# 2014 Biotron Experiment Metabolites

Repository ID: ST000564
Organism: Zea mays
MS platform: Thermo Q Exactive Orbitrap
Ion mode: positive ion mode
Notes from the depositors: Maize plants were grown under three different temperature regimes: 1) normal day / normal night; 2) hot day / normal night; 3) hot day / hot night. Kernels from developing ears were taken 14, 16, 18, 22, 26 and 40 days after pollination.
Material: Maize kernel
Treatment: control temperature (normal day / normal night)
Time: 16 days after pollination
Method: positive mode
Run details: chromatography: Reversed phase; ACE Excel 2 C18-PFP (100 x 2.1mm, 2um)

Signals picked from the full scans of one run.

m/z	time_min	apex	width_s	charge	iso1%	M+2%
226.181	11.12	1.3e5	6	-	-	-
176.083	11.12	9.6e4	4	-	-	-
247.205	11.12	7.0e4	8	-	-	-
97.077	11.16	2.2e5	113	-	-	-
239.128	11.16	9.1e4	6	-	-	-
261.109	11.17	4.1e5	6	1	13	-
73.532	11.17	1.6e5	3	-	-	-
100.030	11.17	5.3e4	4	-	-	-
183.087	11.17	5.1e4	21	-	-	-
331.247	11.19	5.6e5	6	1	22	-
353.230	11.19	3.5e5	6	1	22	-
313.237	11.19	1.2e5	6	-	-	-
205.614	11.19	9.8e4	8	-	-	-
211.133	11.19	8.7e4	10	-	-	-
327.142	11.19	8.4e4	9	-	-	-
83.081	11.19	6.8e4	34	-	-	-
222.119	11.19	6.6e4	4	-	-	-
163.076	11.19	6.0e4	8	-	-	-
427.267	11.20	3.9e5	6	1	24	-
102.063	11.20	2.2e5	9	-	-	-
226.630	11.20	8.5e4	8	-	-	-
265.141	11.20	7.5e4	4	-	-	-
405.285	11.20	6.9e4	6	1	21	-
987.041	11.20	5.2e4	4	-	-	-
307.187	11.20	4.9e4	6	-	-	-
243.159	11.21	7.4e4	6	-	-	-
177.164	11.22	6.4e5	6	1	14	-
167.096	11.22	2.4e5	4	2	13	-
192.139	11.22	1.6e5	5	1	7	-
83.517	11.22	1.5e5	11	-	-	-
334.235	11.23	2.3e5	17	1	23	-
213.185	11.23	1.2e5	6	-	-	-
235.167	11.23	1.1e5	5	-	-	-
199.169	11.23	9.7e4	6	-	-	-
158.091	11.23	9.5e4	4	-	-	-
83.042	11.23	5.9e4	22	-	-	-
182.094	11.23	5.8e4	5	-	-	-
204.606	11.24	4.9e4	12	-	-	-
163.112	11.26	4.7e5	6	1	10	-
82.023	11.26	4.0e5	10	-	-	-
311.222	11.26	8.4e4	15	-	-	-
987.292	11.26	7.5e4	5	-	-	-
157.122	11.26	7.3e4	12	-	-	-
285.206	11.26	6.0e4	5	-	-	-
225.120	11.27	7.3e4	15	-	-	-
351.215	11.28	6.9e4	21	-	-	-
140.011	11.29	3.3e5	410	1	5	-
453.188	11.29	8.9e4	5	-	-	-
413.078	11.29	6.3e4	7	-	-	-
146.082	11.29	6.0e4	202	-	-	-
193.159	11.29	5.1e4	18	-	-	-
102.062	11.32	2.5e5	30	-	-	-
294.244	11.32	8.2e4	17	-	-	-
83.081	11.32	5.9e4	10	-	-	-
82.023	11.33	3.8e5	4	-	-	-
122.582	11.33	7.2e4	7	-	-	-
211.170	11.33	5.3e4	23	-	-	-
181.591	11.35	6.7e4	11	-	-	-
88.510	11.35	6.4e4	31	-	-	-
132.542	11.35	6.0e4	15	-	-	-
122.512	11.36	8.3e4	28	-	-	-
161.078	11.37	7.4e4	9	-	-	-
203.180	11.37	6.3e4	6	-	-	-
987.290	11.37	5.2e4	3	-	-	-
215.164	11.40	1.3e5	6	-	-	-
102.064	11.40	1.2e5	5	-	-	-
91.505	11.40	8.1e4	30	-	-	-
197.154	11.40	8.0e4	6	-	-	-
102.007	11.41	2.5e5	15	-	-	-
321.204	11.41	8.9e4	8	-	-	-
97.077	11.42	2.3e5	8	-	-	-
90.507	11.42	1.9e5	28	-	-	-
201.113	11.42	7.7e4	5	-	-	-
168.086	11.42	6.5e4	5	-	-	-
987.160	11.42	5.2e4	10	-	-	-
352.247	11.43	1.3e5	6	-	-	-
73.532	11.44	1.5e5	6	-	-	-
260.168	11.45	1.2e5	8	-	-	-
167.143	11.47	6.8e4	6	-	-	-
308.221	11.47	6.1e4	6	-	-	-
268.188	11.48	6.3e4	15	-	-	-
158.154	11.49	3.8e5	6	1	11	-
83.081	11.49	7.0e4	33	-	-	-
286.249	11.49	5.1e4	9	-	-	-
376.203	11.49	4.8e4	13	-	-	-
114.559	11.50	1.7e5	230	-	-	-
186.185	11.51	4.9e5	8	1	12	-
247.178	11.51	1.7e5	4	-	-	-
73.533	11.51	1.5e5	5	-	-	-
174.602	11.51	8.4e4	13	-	-	-
122.582	11.51	6.0e4	6	-	-	-
232.118	11.51	5.5e4	46	-	-	-
349.235	11.51	4.9e4	6	-	-	-
97.077	11.53	2.8e5	22	-	-	-
225.197	11.53	1.8e5	5	-	-	-
149.024	11.53	9.7e4	11	-	-	-
223.097	11.53	9.3e4	9	-	-	-
350.230	11.53	6.7e4	25	-	-	-
91.025	11.53	5.4e4	25	-	-	-
82.023	11.54	3.6e5	30	-	-	-
